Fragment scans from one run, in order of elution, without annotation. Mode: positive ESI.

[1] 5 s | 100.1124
#MZ,INTENSITY
53.042,40
55.055,838
83.083,737
100.109,999

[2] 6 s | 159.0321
#MZ,INTENSITY
54.995,29
71.952,100
98.976,999
159.031,199

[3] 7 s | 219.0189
#MZ,INTENSITY
54.989,55
98.975,819
158.996,480
159.034,999

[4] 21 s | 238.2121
#MZ,INTENSITY
88.113,999
132.107,163
196.140,199
203.076,101
221.097,211

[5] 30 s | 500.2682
#MZ,INTENSITY
117.091,224
121.063,46
233.167,63
267.120,68
387.176,999
387.200,163
483.350,456
483.362,456

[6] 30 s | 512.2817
#MZ,INTENSITY
133.086,107
256.970,112
327.203,441
512.281,999

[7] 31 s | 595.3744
#MZ,INTENSITY
209.201,999
409.165,61
414.952,155
535.167,50

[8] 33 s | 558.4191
#MZ,INTENSITY
291.215,96
459.234,121
541.392,470
558.427,999

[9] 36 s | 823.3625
#MZ,INTENSITY
409.161,268
437.195,999
823.365,434

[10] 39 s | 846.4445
#MZ,INTENSITY
119.086,98
281.138,126
415.210,999
432.242,724
846.443,552

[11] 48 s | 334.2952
#MZ,INTENSITY
169.914,25
209.029,82
225.072,85
229.923,143
334.295,999

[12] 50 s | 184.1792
#MZ,INTENSITY
70.066,74
184.180,999

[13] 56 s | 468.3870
#MZ,INTENSITY
133.091,37
283.178,518
381.212,126
415.018,66
451.357,138
468.386,999

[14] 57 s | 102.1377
#MZ,INTENSITY
60.047,999
60.085,541

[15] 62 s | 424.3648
#MZ,INTENSITY
89.062,135
133.087,110
214.988,23
239.148,320
262.977,52
325.275,57
325.294,86
407.331,353
424.370,999

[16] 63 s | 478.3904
#MZ,INTENSITY
88.113,999
100.115,46

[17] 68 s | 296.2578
#MZ,INTENSITY
149.024,999
166.011,83
195.065,22
205.085,200
279.154,242

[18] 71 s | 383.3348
#MZ,INTENSITY
130.931,638
172.980,318
174.919,160
190.985,148
216.967,237
218.909,159
256.993,172
278.968,213
278.984,135
301.128,140
301.143,140
322.991,434
339.005,247
383.330,999

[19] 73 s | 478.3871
#MZ,INTENSITY
88.115,236
88.125,70
418.094,305
434.256,311
461.280,240
478.391,999

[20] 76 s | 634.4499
#MZ,INTENSITY
177.107,31
291.232,53
617.424,257
634.454,999

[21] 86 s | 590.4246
#MZ,INTENSITY
100.112,16
221.142,8
573.396,311
590.433,999

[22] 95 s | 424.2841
#MZ,INTENSITY
98.980,141
133.086,41
155.008,308
232.033,27
239.149,642
259.923,114
259.955,57
407.254,999
407.335,482
424.285,346

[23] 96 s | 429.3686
#MZ,INTENSITY
73.049,12
88.072,40
100.110,234
101.113,71
264.952,23
281.016,143
308.979,50
429.366,999

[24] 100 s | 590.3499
#MZ,INTENSITY
88.115,135
590.352,999

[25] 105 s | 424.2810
#MZ,INTENSITY
155.002,48
155.014,121
239.150,420
407.255,999
407.342,549
424.278,660

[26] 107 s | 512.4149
#MZ,INTENSITY
89.055,28
113.131,16
125.005,22
133.086,23
177.113,33
184.073,431
185.075,219
186.077,132
221.138,22
327.200,404
494.356,121
495.384,88
512.418,999

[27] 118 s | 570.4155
#MZ,INTENSITY
104.109,39
184.074,38
185.075,32
494.354,55
511.358,198
512.360,999
540.312,92
540.334,62
570.418,340

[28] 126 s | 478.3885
#MZ,INTENSITY
88.078,52
88.114,397
478.391,999

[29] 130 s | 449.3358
#MZ,INTENSITY
59.062,218
59.071,30
88.116,36
238.948,60
282.939,109
284.915,196
326.864,23
386.841,25
449.337,999

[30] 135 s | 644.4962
#MZ,INTENSITY
133.088,113
177.114,33
459.285,179
584.271,20
644.489,999

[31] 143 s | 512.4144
#MZ,INTENSITY
133.088,116
327.184,80
327.191,54
327.206,342
512.421,999

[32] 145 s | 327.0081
#MZ,INTENSITY
98.985,471
174.992,766
251.004,625
327.012,999

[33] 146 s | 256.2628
#MZ,INTENSITY
84.080,52
113.956,61
127.086,75
127.094,43
154.977,265
163.073,151
195.959,106
195.969,79
214.152,125
239.122,58
239.142,278
239.150,197
256.265,999

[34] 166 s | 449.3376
#MZ,INTENSITY
59.063,246
388.988,57
449.335,999

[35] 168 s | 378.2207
#MZ,INTENSITY
182.095,78
256.965,280
257.969,156
275.910,32
279.097,113
378.220,999

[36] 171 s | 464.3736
#MZ,INTENSITY
74.097,327
88.111,78
171.137,194
207.032,107
299.940,64
341.940,34
381.215,109
447.099,157
464.369,999

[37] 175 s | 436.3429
#MZ,INTENSITY
149.019,90
169.912,48
391.285,999
436.340,720

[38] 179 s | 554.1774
#MZ,INTENSITY
73.049,37
207.032,84
223.060,189
266.999,177
281.048,151
281.065,34
297.086,66
341.011,33
355.071,608
371.102,999
445.119,29
519.148,134
537.149,125
554.174,361

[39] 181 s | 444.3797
#MZ,INTENSITY
59.065,79
100.112,19
444.380,999

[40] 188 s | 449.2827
#MZ,INTENSITY
59.066,999
367.273,756
367.292,734

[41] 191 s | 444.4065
#MZ,INTENSITY
59.063,472
100.112,300
185.120,145
309.206,340
310.216,999
323.967,48
384.247,510
427.305,83
444.412,113

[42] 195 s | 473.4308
#MZ,INTENSITY
88.114,316
231.014,18
413.265,638
473.431,999

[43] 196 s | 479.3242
#MZ,INTENSITY
59.063,120
88.114,999
89.117,172
298.879,25
374.981,56
479.322,662

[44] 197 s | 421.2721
#MZ,INTENSITY
113.001,55
169.024,785
256.950,291
256.999,219
257.016,83
262.984,126
300.995,327
338.973,167
360.950,148
421.267,999

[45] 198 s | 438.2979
#MZ,INTENSITY
112.998,34
169.026,313
421.275,999
438.296,183

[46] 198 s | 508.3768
#MZ,INTENSITY
88.077,28
88.112,450
508.380,999

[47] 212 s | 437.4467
#MZ,INTENSITY
88.111,261
149.021,85
150.027,170
256.964,558
392.289,999

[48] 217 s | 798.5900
#MZ,INTENSITY
149.023,134
167.032,36
261.147,24
279.159,60
391.285,999
408.312,56
798.587,243

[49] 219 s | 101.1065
#MZ,INTENSITY
55.056,104
55.063,35
56.060,227
59.064,262
82.998,28
84.090,235
101.110,999

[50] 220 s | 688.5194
#MZ,INTENSITY
105.069,37
133.084,26
219.085,37
285.169,56
411.204,23
431.234,162
503.291,56
503.310,87
511.251,75
549.260,26
551.286,202
671.348,302
671.491,22
688.521,999

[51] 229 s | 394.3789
#MZ,INTENSITY
57.072,210
59.062,280
114.139,148
133.085,120
149.022,360
150.022,999
151.028,938
195.122,485
229.928,474
271.974,115
271.987,115
273.941,172
309.191,183
377.315,405

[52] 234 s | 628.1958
#MZ,INTENSITY
207.038,86
223.063,219
241.075,74
266.997,87
281.051,140
341.019,70
355.071,482
371.103,764
389.108,39
429.093,99
445.121,272
593.155,58
611.160,78
628.194,999

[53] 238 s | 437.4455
#MZ,INTENSITY
88.116,448
113.133,95
149.026,474
150.024,146
256.960,861
350.341,168
377.084,58
392.289,798
437.442,999

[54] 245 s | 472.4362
#MZ,INTENSITY
100.111,314
413.258,127
414.272,85
455.291,134
472.430,999

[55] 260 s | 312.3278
#MZ,INTENSITY
221.113,9
295.160,32
295.203,106
312.327,999

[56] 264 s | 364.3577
#MZ,INTENSITY
88.111,23
364.358,999

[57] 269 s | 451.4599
#MZ,INTENSITY
59.061,32
59.068,32
88.117,158
352.362,79
391.249,166
391.276,999

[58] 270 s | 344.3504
#MZ,INTENSITY
80.977,20
89.064,32
98.985,296
100.109,23
174.993,273
215.023,33
251.001,324
327.008,653
327.078,999
327.202,72
344.351,212

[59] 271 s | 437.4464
#MZ,INTENSITY
55.061,28
88.108,118
100.114,629
149.023,184
256.970,463
392.292,971
437.442,999

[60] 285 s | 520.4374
#MZ,INTENSITY
88.110,38
88.115,76
102.126,103
520.439,999

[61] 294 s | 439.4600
#MZ,INTENSITY
88.112,439
214.956,132
239.152,139
240.152,84
258.978,29
352.364,67
439.458,999

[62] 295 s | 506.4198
#MZ,INTENSITY
88.078,41
88.113,444
100.109,29
116.103,31
116.146,47
506.426,999

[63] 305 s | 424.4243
#MZ,INTENSITY
59.063,157
133.084,78
239.148,999
407.335,412
424.421,875

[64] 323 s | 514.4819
#MZ,INTENSITY
88.112,999
413.263,721

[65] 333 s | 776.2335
#MZ,INTENSITY
223.062,28
267.001,36
281.052,105
297.082,51
341.018,92
355.068,182
371.100,222
429.087,103
445.122,126
503.106,114
519.127,31
741.197,115
741.234,30
776.232,999

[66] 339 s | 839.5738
#MZ,INTENSITY
449.350,45
579.535,999
822.544,117
839.575,193

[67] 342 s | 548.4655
#MZ,INTENSITY
102.128,216
548.471,999

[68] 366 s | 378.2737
#MZ,INTENSITY
98.977,54
256.962,588
257.964,567
279.094,999
295.180,47
295.218,187
318.023,97

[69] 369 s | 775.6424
#MZ,INTENSITY
184.073,172
717.590,999
775.645,224

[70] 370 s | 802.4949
#MZ,INTENSITY
223.972,39
445.197,240
532.234,386
532.258,15
715.452,396
715.476,48
802.494,999

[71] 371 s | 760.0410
#MZ,INTENSITY
184.077,102
445.207,80
579.534,999
716.536,101
760.050,689

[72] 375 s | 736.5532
#MZ,INTENSITY
329.081,376
383.248,203
516.502,354
579.539,999
611.268,385
671.344,538
701.418,412
718.541,417

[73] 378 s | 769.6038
#MZ,INTENSITY
579.537,163
580.540,999
752.556,102

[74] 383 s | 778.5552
#MZ,INTENSITY
102.057,22
387.198,44
388.192,33
579.535,999
593.538,54
713.328,30
743.627,136
778.555,471

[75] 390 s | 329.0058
#MZ,INTENSITY
80.974,19
98.983,403
174.991,412
176.986,83
251.004,626
252.995,612
329.005,999

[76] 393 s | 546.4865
#MZ,INTENSITY
100.113,22
546.487,999

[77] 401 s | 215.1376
#MZ,INTENSITY
71.944,28
113.951,767
131.073,306
154.978,999
173.120,396
174.005,88

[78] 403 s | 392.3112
#MZ,INTENSITY
71.087,39
113.135,60
121.031,32
122.029,24
149.024,999
150.026,575
167.034,191
168.034,99
262.152,59
271.931,58
271.942,72
279.158,85
280.169,168
331.998,30

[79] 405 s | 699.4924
#MZ,INTENSITY
447.246,24
579.536,179
601.517,233
699.497,999

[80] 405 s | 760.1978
#MZ,INTENSITY
223.075,87
297.089,60
355.070,219
355.090,44
371.100,380
445.123,98
760.201,999

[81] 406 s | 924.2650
#MZ,INTENSITY
267.000,69
281.050,124
341.017,131
355.073,393
371.098,538
371.113,95
429.077,146
429.100,59
445.123,455
889.228,127
889.280,84
924.254,999

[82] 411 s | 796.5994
#MZ,INTENSITY
607.566,999
701.255,40
779.599,168

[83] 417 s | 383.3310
#MZ,INTENSITY
59.062,35
262.990,56
296.155,60
322.984,166
383.332,999

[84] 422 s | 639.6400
#MZ,INTENSITY
88.114,169
252.270,7
264.272,40
366.244,6
516.514,18
534.524,145
552.538,117
639.640,999

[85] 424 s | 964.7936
#MZ,INTENSITY
413.267,163
574.517,999
964.797,499

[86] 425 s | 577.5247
#MZ,INTENSITY
413.269,29
577.524,999

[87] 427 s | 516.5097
#MZ,INTENSITY
264.272,999
516.509,724

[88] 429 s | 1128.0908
#MZ,INTENSITY
574.515,520
575.519,999
576.522,542

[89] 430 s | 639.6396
#MZ,INTENSITY
59.069,12
88.113,167
264.270,52
534.523,174
552.531,57
552.553,7
552.574,10
639.641,999

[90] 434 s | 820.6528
#MZ,INTENSITY
184.073,105
580.540,29
721.559,49
759.498,25
760.508,85
762.603,999
820.657,313

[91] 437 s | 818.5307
#MZ,INTENSITY
432.224,22
445.206,39
506.252,24
715.464,259
758.503,999

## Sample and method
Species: Rattus norvegicus
Method: positive mode
Material: lipid standards
Run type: standard
Project: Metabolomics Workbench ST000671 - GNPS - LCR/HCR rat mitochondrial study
